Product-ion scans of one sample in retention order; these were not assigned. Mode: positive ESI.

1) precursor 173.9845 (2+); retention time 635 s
70.958, 11 / 72.937, 5 / 88.968, 4 / 90.903, 7 / 90.947, 6 / 91.903, 6 / 111.984, 30 / 113.963, 3 / 129.995, 19 / 131.930, 4 / 131.974, 100 / 132.929, 4 / 132.958, 51 / 149.940, 11 / 149.985, 55 / 150.940, 5 / 150.943, 4 / 150.969, 63 / 155.974, 26 / 168.979, 2 / 173.985, 31 / 191.995, 8

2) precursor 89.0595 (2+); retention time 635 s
55.935, 8 / 66.491, 3 / 71.940, 2 / 72.937, 37 / 74.998, 10 / 75.496, 15 / 77.999, 12 / 84.003, 3 / 84.501, 6 / 86.506, 3 / 87.004, 100 / 89.060, 5 / 90.948, 32 / 96.009, 13 / 99.948, 8 / 108.958, 26

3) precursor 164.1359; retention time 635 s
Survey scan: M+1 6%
72.937, 25 / 90.948, 16 / 99.948, 6 / 108.958, 2 / 113.964, 100 / 131.974, 36

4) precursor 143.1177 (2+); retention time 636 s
57.070, 1 / 59.061, 4 / 70.958, 1 / 71.060, 6 / 72.937, 2 / 83.085, 1 / 84.081, 4 / 85.065, 1 / 88.968, 1 / 90.948, 2 / 96.081, 4 / 98.060, 1 / 102.091, 2 / 115.087, 1 / 118.967, 1 / 119.967, 1 / 125.107, 23 / 126.091, 1 / 132.958, 2 / 143.118, 100 / 150.969, 3

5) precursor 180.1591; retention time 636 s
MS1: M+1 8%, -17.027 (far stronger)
59.919, 2 / 72.044, 3 / 72.937, 7 / 83.079, 2 / 90.098, 3 / 90.948, 20 / 98.996, 3 / 105.033, 43 / 108.958, 4 / 113.964, 14 / 115.943, 21 / 121.101, 6 / 133.953, 38 / 137.082, 4 / 138.077, 4 / 138.959, 38 / 156.969, 100 / 162.091, 20 / 174.980, 5

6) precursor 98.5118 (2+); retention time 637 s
54.034, 2 / 57.045, 10 / 71.060, 3 / 72.937, 12 / 75.496, 3 / 77.999, 11 / 81.045, 4 / 87.004, 100 / 90.948, 3 / 96.009, 19 / 108.958, 7 / 113.964, 73 / 131.974, 22

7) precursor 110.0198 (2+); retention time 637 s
72.937, 3 / 77.999, 15 / 87.004, 100 / 87.506, 2 / 96.009, 12 / 113.964, 29 / 131.974, 12

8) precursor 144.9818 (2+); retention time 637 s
62.929, 16 / 103.955, 4 / 121.966, 100 / 144.982, 3

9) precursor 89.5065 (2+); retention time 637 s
55.935, 8 / 66.491, 2 / 72.937, 40 / 74.998, 5 / 75.496, 14 / 77.999, 12 / 84.501, 5 / 87.004, 100 / 96.009, 12 / 99.948, 11 / 108.958, 25

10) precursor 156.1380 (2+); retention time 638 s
58.065, 42 / 70.958, 36 / 72.937, 12 / 83.049, 4 / 88.968, 9 / 90.948, 6 / 111.984, 37 / 113.964, 3 / 114.947, 3 / 129.995, 7 / 132.958, 100 / 150.969, 90 / 156.138, 13 / 173.985, 5

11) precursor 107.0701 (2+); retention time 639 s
53.980, 2 / 63.044, 11 / 79.054, 10 / 79.667, 2 / 84.702, 2 / 87.842, 2 / 88.789, 2 / 89.060, 100 / 91.054, 5 / 101.492, 2 / 104.381, 2 / 105.044, 2 / 107.070, 4 / 111.178, 2 / 113.840, 2

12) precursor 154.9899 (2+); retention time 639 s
72.937, 52 / 90.948, 35 / 108.958, 4 / 113.964, 100 / 131.961, 9 / 131.974, 42 / 149.972, 10

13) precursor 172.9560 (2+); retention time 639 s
90.903, 43 / 108.914, 10 / 126.924, 2 / 128.070, 2 / 131.930, 53 / 149.940, 100 / 167.951, 6

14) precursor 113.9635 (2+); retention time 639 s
72.937, 100 / 90.948, 64 / 108.958, 8 / 113.964, 12 / 131.974, 4

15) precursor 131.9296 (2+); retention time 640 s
62.929, 13 / 72.937, 3 / 86.096, 5 / 88.004, 6 / 88.076, 2 / 90.903, 100 / 90.948, 3 / 97.009, 7 / 108.914, 18 / 113.964, 2 / 121.966, 11 / 126.924, 6 / 131.930, 10 / 149.940, 19

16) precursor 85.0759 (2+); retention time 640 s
51.832, 2 / 54.040, 1 / 57.073, 2 / 58.065, 12 / 65.762, 2 / 66.601, 2 / 67.054, 3 / 68.049, 16 / 72.937, 4 / 85.076, 100 / 89.698, 2 / 90.948, 3 / 91.800, 2 / 95.505, 2 / 98.988, 2

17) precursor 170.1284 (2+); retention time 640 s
70.065, 3 / 111.092, 19 / 134.060, 19 / 152.070, 100

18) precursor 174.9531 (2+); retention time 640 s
72.081, 3 / 88.021, 10 / 92.900, 47 / 92.903, 6 / 110.911, 9 / 116.972, 4 / 128.921, 3 / 130.032, 8 / 130.065, 5 / 131.974, 6 / 132.044, 8 / 132.958, 5 / 132.969, 18 / 133.927, 47 / 149.985, 4 / 150.969, 6 / 150.980, 11 / 151.937, 100 / 157.076, 5 / 158.060, 11 / 169.947, 6

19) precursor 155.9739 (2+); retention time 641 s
58.065, 53 / 70.958, 33 / 72.937, 11 / 83.049, 4 / 88.968, 6 / 90.948, 4 / 111.984, 34 / 113.964, 3 / 114.948, 2 / 129.995, 5 / 132.958, 100 / 150.969, 66 / 155.974, 8 / 173.985, 4

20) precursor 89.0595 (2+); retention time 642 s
55.935, 7 / 58.029, 2 / 66.491, 3 / 71.940, 3 / 72.937, 38 / 74.998, 12 / 75.496, 15 / 77.999, 13 / 84.003, 3 / 84.501, 7 / 86.506, 3 / 87.004, 100 / 89.060, 7 / 90.948, 33 / 96.009, 12 / 99.948, 9 / 108.958, 27

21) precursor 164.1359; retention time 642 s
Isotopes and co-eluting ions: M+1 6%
72.937, 26 / 90.948, 17 / 99.948, 6 / 108.958, 2 / 113.964, 100 / 131.974, 41

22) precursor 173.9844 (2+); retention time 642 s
70.958, 11 / 72.937, 5 / 88.968, 5 / 90.903, 9 / 90.948, 5 / 91.903, 6 / 111.984, 27 / 113.964, 3 / 128.053, 3 / 129.995, 21 / 131.930, 6 / 131.974, 100 / 132.929, 5 / 132.958, 52 / 149.940, 10 / 149.985, 57 / 150.940, 7 / 150.943, 5 / 150.969, 66 / 155.974, 29 / 173.985, 32 / 191.995, 8

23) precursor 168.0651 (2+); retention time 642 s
94.065, 4 / 122.060, 8 / 150.055, 100 / 168.065, 40

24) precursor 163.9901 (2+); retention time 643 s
55.935, 2 / 72.937, 25 / 90.948, 18 / 99.948, 6 / 108.958, 2 / 113.964, 100 / 117.958, 2 / 131.974, 41

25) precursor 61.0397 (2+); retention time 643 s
61.040, 100

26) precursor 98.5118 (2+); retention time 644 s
57.045, 6 / 72.937, 13 / 74.998, 2 / 75.496, 5 / 77.999, 10 / 81.045, 6 / 87.004, 100 / 87.506, 3 / 90.948, 7 / 96.009, 18 / 108.958, 3 / 113.964, 67 / 131.974, 18

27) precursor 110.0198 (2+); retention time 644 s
72.937, 3 / 77.999, 15 / 86.506, 2 / 87.004, 100 / 87.506, 3 / 90.948, 2 / 96.009, 13 / 113.964, 31 / 131.974, 12

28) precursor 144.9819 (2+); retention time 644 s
62.929, 15 / 103.955, 5 / 121.966, 100 / 144.982, 2

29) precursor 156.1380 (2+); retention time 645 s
58.065, 53 / 70.958, 35 / 72.937, 12 / 83.049, 4 / 88.968, 8 / 90.948, 5 / 111.984, 36 / 113.964, 3 / 114.947, 3 / 129.995, 7 / 132.958, 100 / 150.969, 72 / 156.138, 14 / 173.985, 4

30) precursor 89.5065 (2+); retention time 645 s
55.935, 8 / 66.491, 3 / 72.937, 35 / 74.998, 4 / 75.496, 13 / 77.999, 8 / 84.003, 2 / 84.501, 8 / 87.004, 100 / 87.506, 2 / 96.009, 16 / 99.948, 9 / 108.958, 27

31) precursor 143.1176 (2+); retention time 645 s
57.070, 1 / 59.061, 5 / 70.958, 1 / 71.060, 7 / 72.937, 2 / 84.081, 4 / 85.065, 1 / 90.948, 1 / 96.081, 4 / 102.091, 2 / 125.107, 24 / 132.958, 2 / 143.118, 100 / 150.969, 2

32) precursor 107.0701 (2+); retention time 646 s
51.107, 3 / 57.711, 3 / 58.609, 2 / 58.976, 3 / 59.066, 2 / 63.044, 4 / 64.927, 4 / 69.137, 3 / 72.651, 3 / 74.431, 3 / 78.076, 3 / 79.054, 5 / 85.317, 2 / 89.060, 100 / 91.054, 6 / 105.070, 4 / 113.748, 3 / 115.828, 3 / 119.586, 3

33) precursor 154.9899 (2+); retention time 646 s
72.937, 56 / 90.948, 32 / 108.958, 3 / 113.964, 100 / 131.961, 9 / 131.974, 41 / 149.972, 8

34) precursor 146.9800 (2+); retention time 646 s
64.927, 17 / 105.954, 4 / 123.964, 100

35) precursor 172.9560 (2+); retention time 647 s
90.903, 50 / 108.914, 10 / 131.930, 62 / 149.940, 100 / 167.951, 5

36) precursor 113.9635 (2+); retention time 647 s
72.937, 100 / 90.948, 74 / 108.958, 11 / 113.964, 12 / 131.974, 5

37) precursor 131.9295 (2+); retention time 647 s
62.929, 32 / 72.937, 3 / 86.006, 2 / 86.096, 10 / 88.004, 5 / 90.903, 100 / 90.948, 2 / 97.009, 5 / 108.914, 19 / 121.966, 25 / 126.924, 6 / 131.930, 10 / 149.940, 21

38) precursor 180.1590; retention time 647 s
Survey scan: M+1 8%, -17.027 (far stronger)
56.942, 2 / 70.065, 2 / 72.937, 6 / 90.948, 23 / 101.096, 3 / 105.033, 61 / 108.958, 4 / 113.964, 5 / 115.943, 22 / 116.972, 4 / 120.081, 3 / 121.101, 6 / 123.061, 2 / 131.844, 3 / 131.974, 6 / 133.953, 26 / 138.066, 3 / 138.102, 2 / 138.959, 34 / 156.969, 100 / 174.980, 3

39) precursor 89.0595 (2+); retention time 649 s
55.935, 7 / 58.029, 2 / 66.491, 3 / 71.940, 3 / 72.937, 37 / 74.998, 12 / 75.496, 15 / 77.999, 10 / 84.003, 5 / 84.501, 9 / 86.505, 4 / 87.004, 100 / 89.060, 7 / 90.948, 35 / 96.009, 17 / 99.948, 8 / 108.958, 25

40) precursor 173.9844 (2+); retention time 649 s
70.958, 13 / 72.937, 5 / 88.968, 4 / 90.903, 10 / 90.948, 5 / 91.903, 7 / 111.984, 28 / 113.963, 3 / 114.948, 2 / 128.053, 4 / 129.995, 22 / 131.930, 6 / 131.974, 100 / 132.929, 5 / 132.958, 47 / 148.005, 2 / 149.940, 13 / 149.985, 66 / 150.940, 7 / 150.943, 5 / 150.969, 67 / 155.974, 31 / 168.979, 2 / 173.985, 35 / 191.995, 7

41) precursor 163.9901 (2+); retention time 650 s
72.937, 23 / 90.948, 16 / 99.948, 6 / 108.958, 2 / 113.964, 100 / 131.974, 41

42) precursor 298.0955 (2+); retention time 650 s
61.011, 10 / 75.026, 4 / 84.081, 5 / 97.028, 4 / 136.062, 100 / 145.032, 3

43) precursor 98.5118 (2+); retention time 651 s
57.045, 4 / 72.937, 15 / 75.496, 2 / 77.999, 9 / 81.045, 3 / 87.004, 100 / 90.948, 12 / 96.009, 16 / 108.958, 4 / 112.321, 2 / 113.964, 63 / 131.974, 15 / 170.305, 2 / 176.201, 2

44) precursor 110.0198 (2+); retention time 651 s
66.491, 2 / 72.937, 3 / 77.999, 10 / 87.004, 100 / 87.506, 2 / 90.948, 2 / 96.009, 17 / 113.964, 29 / 131.974, 12

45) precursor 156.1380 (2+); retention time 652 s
58.065, 44 / 70.958, 35 / 72.937, 13 / 83.049, 4 / 88.968, 7 / 90.948, 5 / 111.984, 34 / 113.964, 3 / 114.947, 3 / 129.995, 8 / 132.958, 100 / 150.969, 83 / 156.138, 12 / 173.985, 5

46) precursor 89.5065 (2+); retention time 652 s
55.935, 8 / 66.491, 3 / 72.937, 37 / 74.998, 6 / 75.496, 15 / 77.999, 12 / 84.501, 6 / 87.004, 100 / 96.009, 13 / 99.948, 9 / 108.958, 23

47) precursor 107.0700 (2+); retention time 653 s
50.594, 2 / 54.220, 3 / 57.885, 3 / 61.398, 3 / 63.044, 4 / 65.737, 3 / 66.034, 5 / 79.054, 5 / 81.597, 3 / 89.060, 100 / 91.054, 4 / 96.321, 3 / 102.555, 3

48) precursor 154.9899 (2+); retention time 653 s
72.937, 59 / 90.948, 28 / 108.958, 3 / 113.964, 100 / 131.961, 10 / 131.974, 35 / 149.972, 8

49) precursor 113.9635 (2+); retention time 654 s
72.937, 100 / 90.948, 71 / 108.958, 10 / 113.964, 12 / 131.974, 6

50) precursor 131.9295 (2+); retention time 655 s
62.929, 27 / 72.937, 3 / 86.096, 8 / 88.004, 7 / 89.002, 2 / 90.903, 100 / 90.948, 2 / 97.009, 7 / 108.914, 20 / 121.966, 20 / 126.924, 6 / 131.930, 10 / 149.940, 22

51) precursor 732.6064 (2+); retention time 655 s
60.081, 3 / 86.096, 12 / 104.107, 2 / 125.000, 5 / 184.073, 100 / 185.077, 13

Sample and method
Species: Mus musculus
Acquired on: Thermo Exactive Plus Orbitrap
Time: 9 h
Genotype: wild type
Material: bone marrow-derived macrophages
Treatment: cystine starvation plus LPS
Method: HILIC, positive mode
Run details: chromatography: HILIC; XBridge BEH Amide (150 x 2.1mm, 2.5um)
Study: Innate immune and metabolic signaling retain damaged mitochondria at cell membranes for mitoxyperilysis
